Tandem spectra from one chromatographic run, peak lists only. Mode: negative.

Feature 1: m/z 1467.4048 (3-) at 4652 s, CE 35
1967.6998 <99>
1966.6918 <30>
1945.5660 <60>
1944.8375 <53>
1852.8629 <25>
1830.3873 <28>
1453.9927 <132>
1448.0975 <280>
1444.6771 <25>
1443.9979 <241>
1442.1683 <26>
1440.1965 <28>
1439.4166 <999>
1438.1761 <57>
1433.5177 <119>
1429.4613 <106>
1428.1588 <32>
1423.7101 <33>
1352.4131 <25>
1328.7941 <25>
1311.2075 <37>
1296.6669 <115>

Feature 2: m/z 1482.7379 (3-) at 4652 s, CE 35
1981.7655 <158>
1968.3964 <97>
1965.8944 <260>
1761.2672 <401>
1480.7360 <374>
1454.3124 <999>
1448.7394 <102>
1439.9281 <198>
1435.8749 <150>
1042.5601 <183>

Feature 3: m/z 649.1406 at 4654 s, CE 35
631.3876 <110>
630.3230 <28>
613.3865 <44>
612.4897 <24>
605.3119 <999>
536.9001 <22>
485.3063 <25>
465.3732 <25>
395.2231 <20>

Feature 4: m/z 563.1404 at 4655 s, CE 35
519.5102 <27>
503.2893 <60>
502.2139 <270>
443.2145 <26>
431.2554 <164>
311.1490 <34>
269.1935 <999>

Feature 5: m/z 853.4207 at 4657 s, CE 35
835.1706 <999>
809.2576 <103>
807.1555 <257>
793.5649 <139>
791.3775 <205>
789.3524 <95>
786.9691 <243>
779.3680 <137>
775.3320 <391>
773.4796 <244>
749.1293 <143>
737.4083 <98>
735.1282 <565>
728.9263 <102>
719.3039 <377>
717.4511 <303>
705.1983 <138>
653.0003 <128>
567.5141 <105>
541.3210 <213>
497.2612 <148>
411.0714 <94>

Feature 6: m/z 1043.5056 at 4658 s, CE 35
1025.5925 <339>
1023.0616 <157>
1013.2684 <201>
1007.3408 <190>
999.7278 <298>
997.1277 <126>
983.4612 <273>
979.1892 <332>
965.4568 <293>
963.5093 <149>
939.5632 <133>
933.6012 <134>
927.4055 <464>
925.4670 <999>
921.5520 <178>
909.3715 <767>
889.2942 <550>
852.5853 <149>
713.5302 <96>
712.7390 <165>
703.1453 <172>
621.2712 <102>

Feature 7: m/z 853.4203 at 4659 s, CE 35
835.6645 <999>
834.9454 <469>
809.2523 <356>
807.5588 <319>
793.2506 <869>
791.5449 <469>
775.3948 <482>
773.4564 <432>
761.3914 <365>
755.1033 <193>
735.4495 <801>
731.5337 <327>
719.4973 <278>
717.5154 <543>
716.8409 <183>
701.5086 <194>
692.9120 <589>
691.9005 <269>
641.1980 <220>
563.2787 <249>
547.0529 <229>
417.2514 <193>

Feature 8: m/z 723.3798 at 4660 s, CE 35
705.3448 <139>
704.2189 <34>
687.3742 <21>
679.0563 <133>
677.1209 <999>
669.4080 <44>
663.6464 <93>
602.0899 <24>
529.1310 <26>
404.9506 <20>
397.2043 <140>
374.3787 <31>

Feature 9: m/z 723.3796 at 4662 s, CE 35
705.9644 <33>
705.3510 <47>
678.7274 <174>
677.2160 <999>
639.3078 <29>
591.5621 <21>
579.0983 <24>
496.8643 <21>
397.0196 <180>
293.3322 <22>

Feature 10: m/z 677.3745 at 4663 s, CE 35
633.1175 <47>
619.9364 <29>
616.4604 <22>
613.1703 <35>
605.4179 <28>
588.4715 <20>
519.4833 <28>
443.3960 <22>
415.1790 <459>
407.4559 <20>
397.2031 <999>
305.2236 <64>
287.1459 <47>
255.2402 <22>

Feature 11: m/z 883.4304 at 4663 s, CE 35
865.5980 <999>
839.3996 <597>
837.3168 <336>
823.3983 <297>
816.2464 <206>
807.0064 <230>
779.2088 <748>
768.5714 <149>
763.0604 <261>
755.7640 <366>
737.3547 <162>
651.2369 <670>
633.4085 <347>
612.2455 <227>
529.2636 <284>
511.1879 <211>
509.2158 <142>
503.1916 <186>
415.3986 <511>
397.1666 <290>
353.3126 <315>
275.0221 <237>

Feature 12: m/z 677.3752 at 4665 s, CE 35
617.0601 <21>
613.0943 <27>
593.1341 <22>
439.2354 <20>
415.2054 <392>
406.9790 <20>
397.1594 <999>
305.2283 <55>
287.1662 <28>
279.1375 <77>
235.1006 <57>

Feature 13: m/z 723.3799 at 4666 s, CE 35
705.1229 <201>
701.8351 <28>
679.6655 <33>
678.2502 <999>
661.0801 <63>
656.2667 <23>
648.0079 <29>
645.6464 <41>
641.1340 <29>
633.6335 <23>
621.3161 <38>
549.2447 <50>
545.2270 <21>
457.3884 <37>
454.2833 <32>
415.1729 <28>
411.7419 <48>
398.2598 <68>
395.1026 <24>
393.4304 <27>

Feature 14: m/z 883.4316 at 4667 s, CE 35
865.2250 <819>
855.3226 <539>
843.2885 <240>
823.6489 <563>
815.2762 <189>
807.3617 <316>
779.7947 <252>
779.1330 <742>
761.6804 <222>
747.8380 <295>
651.3925 <999>
615.3505 <312>
564.9891 <661>
547.5576 <231>
529.0656 <236>
485.1859 <219>
465.1483 <172>
425.2755 <301>
415.2764 <605>
369.3948 <193>
293.2665 <329>
275.1895 <464>

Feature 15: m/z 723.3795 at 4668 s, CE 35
706.1049 <22>
705.2046 <139>
694.2327 <47>
688.4387 <56>
680.0671 <72>
678.4142 <999>
677.7700 <710>
676.6249 <23>
662.2709 <59>
610.6215 <46>
593.1285 <38>
585.6271 <46>
542.5545 <24>
472.2698 <55>
467.7144 <23>
461.3910 <23>
398.1979 <63>
397.1718 <81>
366.1205 <27>
364.0995 <23>
279.2603 <31>
222.9630 <24>

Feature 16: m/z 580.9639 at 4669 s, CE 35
563.3863 <352>
562.5205 <328>
561.2657 <364>
542.0574 <223>
538.2066 <202>
537.2250 <493>
535.6423 <276>
534.2242 <216>
520.7994 <366>
518.5255 <296>
493.2180 <354>
491.3182 <370>
490.1341 <543>
487.1568 <222>
467.3310 <220>
461.3092 <318>
444.4003 <228>
381.0629 <528>
331.1163 <999>
285.2180 <272>
280.7987 <196>
168.9392 <201>

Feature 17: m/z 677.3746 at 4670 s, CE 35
660.3122 <62>
659.1266 <47>
656.1010 <48>
638.8091 <40>
632.1544 <30>
610.2816 <29>
606.5017 <77>
599.5944 <36>
580.5767 <56>
530.6718 <42>
486.0854 <38>
472.3142 <46>
416.2140 <250>
415.2715 <404>
398.1339 <686>
397.0815 <999>
361.3705 <35>
304.9482 <46>
286.9476 <29>
280.0490 <59>
271.1263 <30>
235.0025 <69>

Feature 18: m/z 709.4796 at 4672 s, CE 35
692.1642 <51>
691.4899 <23>
679.8842 <21>
668.4093 <28>
635.7120 <29>
626.1022 <37>
478.1357 <24>
448.3495 <75>
447.2366 <63>
430.3595 <24>
419.1154 <24>
394.3436 <25>
376.2184 <25>
279.2576 <999>
241.1550 <46>

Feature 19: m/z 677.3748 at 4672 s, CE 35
659.4537 <101>
651.5807 <41>
642.7059 <28>
634.4270 <132>
632.2988 <23>
630.9267 <28>
617.6697 <82>
616.1634 <37>
615.1699 <59>
565.6160 <35>
493.3311 <58>
460.0429 <37>
449.2902 <23>
416.1901 <337>
415.1382 <265>
398.1937 <987>
397.2073 <999>
361.3992 <26>
304.6798 <30>
303.2194 <23>
288.1474 <62>
235.1118 <59>

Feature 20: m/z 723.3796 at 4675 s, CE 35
707.5213 <244>
705.7046 <37>
704.4009 <35>
684.5030 <52>
680.9998 <152>
679.1204 <999>
641.3889 <32>
637.2933 <42>
627.5786 <37>
605.2298 <32>
593.6978 <52>
581.3190 <50>
577.4799 <39>
564.5657 <33>
527.3088 <46>
487.2048 <58>
445.2240 <32>
443.1497 <41>
399.0695 <81>
398.1008 <50>
367.3023 <88>
320.9801 <34>

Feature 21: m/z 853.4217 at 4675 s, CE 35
836.4368 <775>
835.7089 <751>
818.3381 <252>
811.2779 <199>
810.1800 <401>
808.0560 <400>
794.4276 <723>
776.5983 <505>
770.0761 <448>
758.7017 <253>
750.1561 <316>
746.0911 <377>
742.1520 <289>
736.3580 <999>
717.8316 <158>
707.9960 <157>
686.3051 <231>
580.1799 <171>
559.8806 <219>
553.9755 <178>
523.7288 <216>
461.3227 <282>

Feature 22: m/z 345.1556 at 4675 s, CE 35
329.9036 <35>
327.2820 <675>
311.0616 <32>
303.2557 <59>
301.1007 <470>
299.1708 <66>
288.7377 <38>
283.2268 <25>
282.3009 <28>
281.2150 <84>
279.2136 <53>
272.1423 <24>
257.2592 <29>
241.2425 <23>
239.0695 <42>
183.1196 <999>
161.0367 <485>
159.0725 <46>
147.0893 <47>
143.0066 <44>
112.9342 <104>
100.9388 <74>

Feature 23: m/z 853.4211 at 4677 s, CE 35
848.9958 <196>
836.1726 <999>
810.3997 <100>
808.4079 <331>
794.2186 <86>
790.1168 <114>
776.5304 <323>
775.5675 <161>
774.3209 <150>
772.0477 <100>
769.5149 <108>
754.4894 <124>
750.8112 <152>
738.6692 <223>
732.4318 <87>
676.6745 <105>
605.1733 <77>
563.3489 <85>
542.0382 <107>
478.4399 <143>
357.7474 <85>
304.9940 <115>

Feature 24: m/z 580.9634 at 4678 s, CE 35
563.3190 <155>
562.4190 <240>
560.8967 <229>
546.3842 <98>
537.3799 <999>
536.6542 <394>
534.5970 <93>
523.8696 <141>
518.1149 <136>
511.2913 <92>
509.2556 <131>
507.0837 <75>
494.1189 <72>
493.1465 <500>
489.3801 <99>
381.1127 <395>
330.9683 <258>
324.2295 <156>
318.9948 <156>
286.3254 <99>
281.0489 <549>
269.0497 <100>

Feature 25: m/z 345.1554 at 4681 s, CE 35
329.3662 <45>
327.3528 <559>
326.7474 <62>
309.3820 <56>
301.1472 <183>
299.1525 <59>
297.1216 <58>
285.1188 <117>
283.2751 <71>
281.0673 <52>
274.9809 <52>
270.8953 <43>
257.1642 <72>
245.1460 <43>
237.2148 <49>
211.1701 <44>
183.1288 <999>
173.0928 <40>
167.2079 <42>
161.0040 <588>
158.8612 <59>
112.9866 <44>

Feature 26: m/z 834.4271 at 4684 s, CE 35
816.5295 <60>
815.8998 <21>
790.3876 <999>
772.3819 <25>
558.3851 <133>
553.3267 <21>
540.2864 <85>
304.1844 <29>
260.2595 <23>

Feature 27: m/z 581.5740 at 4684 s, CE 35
563.4127 <77>
547.6784 <45>
544.9345 <38>
538.2918 <28>
537.2678 <999>
522.3215 <56>
493.3911 <490>
433.3686 <28>
381.0612 <149>
331.1591 <91>
319.0095 <65>
281.0867 <61>

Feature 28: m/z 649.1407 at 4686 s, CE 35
631.7809 <52>
605.3231 <999>
604.6189 <85>
603.1302 <31>
531.1966 <21>
483.2732 <30>
414.0193 <20>

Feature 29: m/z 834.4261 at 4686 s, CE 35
816.2579 <69>
790.4449 <999>
602.1507 <22>
558.3501 <139>
540.2925 <45>
304.1029 <51>
260.2276 <24>

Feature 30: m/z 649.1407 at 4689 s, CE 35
630.8701 <23>
616.6704 <35>
613.4866 <22>
605.1792 <999>
564.7169 <33>

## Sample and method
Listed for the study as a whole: Petroselinum crispum, blank sample
MS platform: LTQ-FT (Thermo Fisher Scientific)
This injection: tissue: shoot; cultivar: Paramount; organism: Petroselinum crispum; treatment: greenhouse grown
Study: LC-MS analysis of parsley
